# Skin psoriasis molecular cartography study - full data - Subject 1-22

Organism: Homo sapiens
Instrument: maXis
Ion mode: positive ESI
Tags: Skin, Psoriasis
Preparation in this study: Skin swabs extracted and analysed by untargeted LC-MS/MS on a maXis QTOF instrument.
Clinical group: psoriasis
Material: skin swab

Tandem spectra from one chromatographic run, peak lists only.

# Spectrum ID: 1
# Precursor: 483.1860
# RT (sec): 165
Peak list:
483.1890; 1.00
192.8838; 0.24
221.0491; 0.21
465.2323; 0.21
421.1988; 0.20
481.2679; 0.20
310.0919; 0.20
185.0577; 0.20
481.2952; 0.19
299.1459; 0.19
138.0655; 0.18
257.1425; 0.17
135.0450; 0.17
481.1718; 0.14
454.0758; 0.14
397.2486; 0.14

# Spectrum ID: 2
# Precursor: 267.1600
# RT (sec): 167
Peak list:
249.1433; 1.00
230.0448; 0.64
204.1776; 0.62
167.0668; 0.53
249.1113; 0.52
121.1019; 0.48
251.1868; 0.48

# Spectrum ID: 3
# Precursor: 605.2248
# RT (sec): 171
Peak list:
605.2271; 1.00
485.1554; 0.19
219.9605; 0.17
444.9375; 0.15
224.1361; 0.14
204.0813; 0.13
365.0998; 0.13
252.1246; 0.12
515.1538; 0.12
315.0913; 0.11
507.0727; 0.11
591.1867; 0.11
343.1331; 0.11
259.1281; 0.10
321.1332; 0.10
303.0982; 0.09
601.2695; 0.09
453.0764; 0.08
427.7704; 0.08
320.7494; 0.07
341.0984; 0.06
364.7983; 0.06
510.0038; 0.04

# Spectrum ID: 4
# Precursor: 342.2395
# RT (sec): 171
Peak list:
211.1446; 1.00
181.0498; 0.49
167.1074; 0.40
212.1006; 0.35
183.1591; 0.32
183.1403; 0.31
227.1729; 0.31
134.0372; 0.31
187.1387; 0.31
313.2106; 0.26
217.0598; 0.25
153.9939; 0.23
229.1601; 0.23
180.0155; 0.22
175.1416; 0.21
277.1394; 0.20
323.2104; 0.20
323.2259; 0.19
282.1363; 0.19
281.1344; 0.16
317.0851; 0.15
297.0922; 0.07

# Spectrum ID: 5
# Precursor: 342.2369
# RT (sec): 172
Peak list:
211.1464; 1.00
250.0530; 0.58
183.1474; 0.49
239.0976; 0.45
156.1429; 0.36
314.3757; 0.34
325.1648; 0.26
210.0796; 0.25
309.0468; 0.25
316.0745; 0.25
287.2075; 0.24
302.9163; 0.21
229.1449; 0.12
283.0896; 0.10

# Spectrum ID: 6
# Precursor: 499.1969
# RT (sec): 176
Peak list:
226.0346; 1.00
166.0857; 0.82
213.1179; 0.72
177.0581; 0.69
179.1407; 0.64
292.8947; 0.62
439.1009; 0.60
381.0318; 0.59
251.1284; 0.53
341.2460; 0.53
445.2010; 0.49
497.1756; 0.49
497.2347; 0.49
255.9379; 0.48
410.9747; 0.44
439.1841; 0.44
480.4999; 0.44
341.2336; 0.43
299.1720; 0.42
368.1476; 0.41
366.9293; 0.34
234.0418; 0.20
276.0851; 0.18

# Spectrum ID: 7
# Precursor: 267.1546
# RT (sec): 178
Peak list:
267.1531; 1.00
211.0821; 0.12
145.0601; 0.11
209.0879; 0.08
215.0823; 0.07
169.0836; 0.06
264.0690; 0.05

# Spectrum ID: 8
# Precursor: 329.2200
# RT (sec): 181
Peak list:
237.0913; 1.00
133.1035; 0.61
269.0783; 0.59
311.1333; 0.54
242.1108; 0.42
190.1276; 0.39
250.0946; 0.39
313.1285; 0.37
312.1883; 0.36
294.1837; 0.35
195.0809; 0.33
197.0567; 0.32
298.1171; 0.32
166.1139; 0.31
253.0703; 0.31
169.0849; 0.24
311.3601; 0.17
324.2360; 0.09

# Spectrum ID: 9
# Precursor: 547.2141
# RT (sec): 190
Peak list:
547.2164; 1.00
285.1332; 0.44
544.2809; 0.23
120.0786; 0.23
284.1162; 0.22
254.1208; 0.22
329.1601; 0.22
131.9743; 0.21
184.0748; 0.20
247.0879; 0.18
286.1306; 0.18
125.0387; 0.17
329.2061; 0.17
493.2020; 0.17
251.1165; 0.15
445.1550; 0.13
470.3177; 0.07
427.1590; 0.05

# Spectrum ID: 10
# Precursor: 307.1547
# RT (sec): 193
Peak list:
248.0975; 1.00
297.1046; 0.79
179.0373; 0.75
247.0933; 0.68
303.1851; 0.60
93.9573; 0.41
305.1306; 0.37
123.1133; 0.29
205.0295; 0.22

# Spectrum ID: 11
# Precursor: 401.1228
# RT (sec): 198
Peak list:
401.1254; 1.00
351.1263; 0.26
207.0032; 0.21
204.0415; 0.20
183.1000; 0.20
229.0733; 0.19
167.0709; 0.19
286.1608; 0.16
187.1082; 0.16
295.2160; 0.13
115.9578; 0.12
320.0974; 0.12
281.1236; 0.12
399.0896; 0.11
383.1747; 0.09
340.1448; 0.07
151.0726; 0.05
268.0931; 0.05

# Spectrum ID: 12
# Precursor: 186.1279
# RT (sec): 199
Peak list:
163.1153; 1.00
186.1296; 0.79
181.1265; 0.21
168.1040; 0.10
165.1156; 0.08
127.0352; 0.08
127.0938; 0.07
182.1324; 0.07
181.9468; 0.06
109.0975; 0.05
177.0194; 0.05
145.1072; 0.05

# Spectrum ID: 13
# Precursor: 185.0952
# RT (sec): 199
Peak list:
163.1165; 1.00
160.9697; 0.29
80.9461; 0.25
164.1178; 0.20
115.0593; 0.19
165.1127; 0.18
167.1423; 0.18
162.8290; 0.17
163.9386; 0.16
181.1252; 0.08
151.1323; 0.05
151.0406; 0.05

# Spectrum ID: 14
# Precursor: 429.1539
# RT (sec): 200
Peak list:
232.0690; 1.00
126.0564; 0.76
233.0760; 0.61
177.1132; 0.57
329.1607; 0.46
124.0834; 0.42
269.0899; 0.40
285.0783; 0.40
427.1922; 0.40
335.2038; 0.39
337.0119; 0.35
298.1985; 0.32
412.1462; 0.28
311.9382; 0.23
333.2124; 0.17

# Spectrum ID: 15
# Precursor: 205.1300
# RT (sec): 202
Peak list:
205.1287; 1.00
141.0517; 0.19
178.1198; 0.19

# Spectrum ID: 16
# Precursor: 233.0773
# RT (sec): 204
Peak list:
233.0746; 1.00
145.1103; 0.19
113.9845; 0.14
175.1469; 0.12
86.0946; 0.12
226.9599; 0.11
217.0693; 0.11
177.0914; 0.09
217.1211; 0.06

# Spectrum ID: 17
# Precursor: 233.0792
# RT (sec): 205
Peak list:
233.0782; 1.00
86.0953; 0.04
230.0025; 0.04
211.2581; 0.02

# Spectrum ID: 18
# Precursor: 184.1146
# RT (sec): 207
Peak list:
184.1143; 1.00
161.0965; 0.71
163.1133; 0.24
81.0706; 0.22
91.9531; 0.17
141.9529; 0.16
125.0611; 0.14
160.9828; 0.13
114.9653; 0.11
167.0712; 0.10
159.9674; 0.09

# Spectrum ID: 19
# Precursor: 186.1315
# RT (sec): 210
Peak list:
186.1289; 1.00
163.1143; 0.67
181.1249; 0.22
165.1154; 0.11
161.1004; 0.10
177.0251; 0.09
103.0630; 0.09
79.0237; 0.08
164.1173; 0.08
127.0848; 0.07
164.0547; 0.07
145.1026; 0.07
140.1079; 0.07

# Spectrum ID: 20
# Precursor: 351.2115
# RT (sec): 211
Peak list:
351.2146; 1.00
235.0943; 0.17
183.0923; 0.17
312.0113; 0.17
349.1585; 0.17
279.1218; 0.16
333.2143; 0.16
349.1768; 0.15
289.1715; 0.15
349.2000; 0.14
306.9791; 0.14
229.9185; 0.14
285.8674; 0.09
323.1531; 0.05

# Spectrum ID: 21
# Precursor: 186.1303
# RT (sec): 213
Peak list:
163.1166; 1.00
181.1244; 0.71
186.1335; 0.47
164.1157; 0.38
181.9488; 0.18
147.0909; 0.18
127.0941; 0.13
107.0468; 0.12
177.0262; 0.11
182.1184; 0.11
183.1201; 0.11
141.0534; 0.10
145.1047; 0.07

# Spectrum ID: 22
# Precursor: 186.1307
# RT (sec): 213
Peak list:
163.1156; 1.00
186.1306; 0.81
145.1047; 0.32
181.1223; 0.23
164.1142; 0.14
182.1329; 0.12
121.0630; 0.11
161.9679; 0.08
179.9798; 0.08
156.9985; 0.08
102.9660; 0.06
133.0979; 0.06
95.0133; 0.04

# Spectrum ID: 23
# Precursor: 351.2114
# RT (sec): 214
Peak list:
351.2152; 1.00
235.0977; 0.25
97.0981; 0.11
299.0743; 0.11
331.1096; 0.10
305.1246; 0.10
293.1300; 0.10
209.0724; 0.09
232.8851; 0.09
336.2001; 0.09
171.1034; 0.08
349.1900; 0.08
237.0802; 0.05
75.9930; 0.05
349.1015; 0.03

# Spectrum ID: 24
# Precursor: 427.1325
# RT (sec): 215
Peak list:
229.0633; 1.00
383.1561; 0.90
307.1481; 0.74
234.1699; 0.73
160.1308; 0.70
230.0542; 0.68
421.0504; 0.64
425.1917; 0.64
281.1363; 0.58
425.2517; 0.58
125.0382; 0.47
425.1729; 0.41
185.1080; 0.38
407.3329; 0.38
368.1628; 0.36
338.3279; 0.26
345.2156; 0.17
386.0794; 0.15
193.7956; 0.14

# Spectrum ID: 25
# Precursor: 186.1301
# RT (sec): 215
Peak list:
163.1144; 1.00
186.1328; 0.67
181.1251; 0.56
127.0942; 0.17
182.1254; 0.11
128.0949; 0.11
93.0408; 0.10
95.0316; 0.09
162.0992; 0.08
145.1027; 0.08
161.9646; 0.07
167.1014; 0.04

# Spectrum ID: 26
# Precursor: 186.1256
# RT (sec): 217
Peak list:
163.1140; 1.00
186.1272; 0.61
181.1232; 0.26
145.1018; 0.22
164.1165; 0.18
127.0935; 0.13
162.9079; 0.11
99.0593; 0.10
159.0012; 0.09
151.1406; 0.07
163.9401; 0.07

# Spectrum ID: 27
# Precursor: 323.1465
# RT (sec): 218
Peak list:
323.1499; 1.00
123.0447; 0.21
222.1499; 0.17
295.1165; 0.17
259.0296; 0.17
277.1551; 0.15
171.1260; 0.14
321.2294; 0.14
283.3004; 0.13
303.9997; 0.13
165.0165; 0.10

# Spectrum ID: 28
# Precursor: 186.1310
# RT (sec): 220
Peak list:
163.1119; 1.00
186.1325; 0.93
181.1214; 0.52
121.1047; 0.12
89.0387; 0.12
162.1007; 0.12
164.1148; 0.10
86.0140; 0.04
181.9637; 0.04

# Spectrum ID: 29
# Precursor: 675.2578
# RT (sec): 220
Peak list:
313.0922; 1.00
151.0391; 0.92
181.0496; 0.64
314.0902; 0.25
295.1393; 0.25
169.0481; 0.23
345.1676; 0.23
343.0964; 0.20
110.0776; 0.17
182.0488; 0.14
125.0655; 0.13
253.0681; 0.12
343.9741; 0.11
199.0626; 0.11
504.0825; 0.10
181.0887; 0.10
250.0965; 0.09
152.0437; 0.09
162.9996; 0.09
331.1665; 0.08
257.1212; 0.08
161.1052; 0.08
294.1730; 0.08
403.1560; 0.08
175.0752; 0.08
285.1298; 0.07
307.1169; 0.07
338.0871; 0.07
341.1043; 0.07
471.0663; 0.07
327.1563; 0.07
185.0923; 0.07
217.0665; 0.07
313.1469; 0.07
323.1484; 0.07
523.1929; 0.07

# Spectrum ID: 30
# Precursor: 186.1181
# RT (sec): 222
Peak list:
163.1134; 1.00
181.1268; 0.23
164.1150; 0.15
145.1096; 0.08
127.0950; 0.08
79.0197; 0.06
167.0706; 0.06
182.1297; 0.06
97.0450; 0.05
161.1018; 0.04
167.9699; 0.04
95.0174; 0.04
121.0716; 0.04
162.9986; 0.03
144.9014; 0.03

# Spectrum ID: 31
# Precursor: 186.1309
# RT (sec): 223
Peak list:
163.1159; 1.00
186.1292; 0.76
181.1266; 0.42
164.1105; 0.13
127.0906; 0.10
182.1265; 0.10
181.9564; 0.09
145.1068; 0.08
83.0868; 0.07
121.0986; 0.07
79.0198; 0.07
124.0886; 0.06
167.1046; 0.05
177.0173; 0.05
180.0130; 0.05
165.0639; 0.05

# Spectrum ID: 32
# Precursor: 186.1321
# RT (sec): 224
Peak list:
163.1148; 1.00
186.1301; 0.81
181.1276; 0.25
164.1198; 0.17
145.1013; 0.15
128.0985; 0.12
181.9502; 0.11
143.9955; 0.08
77.0063; 0.07
128.0174; 0.07
177.0138; 0.07
116.0094; 0.07
94.0385; 0.06
165.1179; 0.06
168.1130; 0.06

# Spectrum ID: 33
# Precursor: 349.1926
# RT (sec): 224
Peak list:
119.0486; 1.00
239.1191; 0.87
157.0996; 0.70
210.0371; 0.67
247.0855; 0.62
211.1297; 0.59
227.1217; 0.57
300.9007; 0.55
278.1120; 0.51
207.0859; 0.50
315.1982; 0.48
295.1532; 0.45
313.1794; 0.43
327.1055; 0.32
155.1037; 0.21
242.9393; 0.18

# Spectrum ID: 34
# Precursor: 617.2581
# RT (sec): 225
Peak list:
617.2559; 1.00
477.9898; 0.07
603.0826; 0.06
281.0348; 0.06
458.1033; 0.06
265.1049; 0.05
120.0806; 0.05
181.0495; 0.05
245.9365; 0.04
189.1111; 0.04
312.0084; 0.04
249.0850; 0.04
375.1866; 0.04
514.3313; 0.04
289.9413; 0.04
446.2101; 0.04
242.0554; 0.04
514.3019; 0.04
336.0926; 0.04
571.1117; 0.04
367.8873; 0.03
132.0890; 0.03
275.0692; 0.03
521.0984; 0.03
445.1780; 0.03
614.3915; 0.03
518.8441; 0.03
247.0972; 0.03
595.8207; 0.03
225.1104; 0.03
329.1415; 0.03
357.1359; 0.03
403.1976; 0.03
585.2126; 0.03
615.2225; 0.02
567.2951; 0.02

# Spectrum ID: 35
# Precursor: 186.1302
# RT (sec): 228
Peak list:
163.1150; 1.00
186.1301; 0.76
181.1267; 0.15
164.1163; 0.14
89.0438; 0.08
167.1018; 0.06
158.0139; 0.05
181.9483; 0.04
165.1164; 0.04
180.0153; 0.04
146.9589; 0.04
145.1015; 0.03
135.0824; 0.03

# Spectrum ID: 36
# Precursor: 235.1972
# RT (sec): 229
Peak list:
86.0979; 1.00
211.9601; 0.58
205.0915; 0.39
193.1923; 0.34
210.9552; 0.32
206.0890; 0.31
157.0631; 0.28
202.1201; 0.26
230.9549; 0.23
191.1403; 0.17

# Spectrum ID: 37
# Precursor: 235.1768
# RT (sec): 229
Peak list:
235.1788; 1.00
86.0979; 0.20
229.9931; 0.09
125.0313; 0.07
231.9414; 0.06
212.9927; 0.04
217.0759; 0.04

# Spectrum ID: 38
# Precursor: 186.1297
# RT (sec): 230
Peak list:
163.1137; 1.00
186.1295; 0.68
181.1241; 0.37
127.0891; 0.17
145.1036; 0.17
121.0659; 0.14
140.9939; 0.11
119.9722; 0.10
177.0175; 0.10
164.1131; 0.08
153.0614; 0.08
169.0821; 0.07
182.1248; 0.07
89.0391; 0.04

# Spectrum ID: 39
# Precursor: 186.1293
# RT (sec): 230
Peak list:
163.1160; 1.00
186.1303; 0.77
181.1256; 0.54
145.1020; 0.40
127.0930; 0.28
156.9091; 0.15
121.0704; 0.15
84.9606; 0.13
95.0148; 0.12
130.0401; 0.11
144.9494; 0.11
97.0475; 0.10
114.9683; 0.09
182.1286; 0.07

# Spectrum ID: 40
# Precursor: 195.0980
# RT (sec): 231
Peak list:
195.1011; 1.00
131.9716; 0.16
105.0657; 0.15
177.1466; 0.14
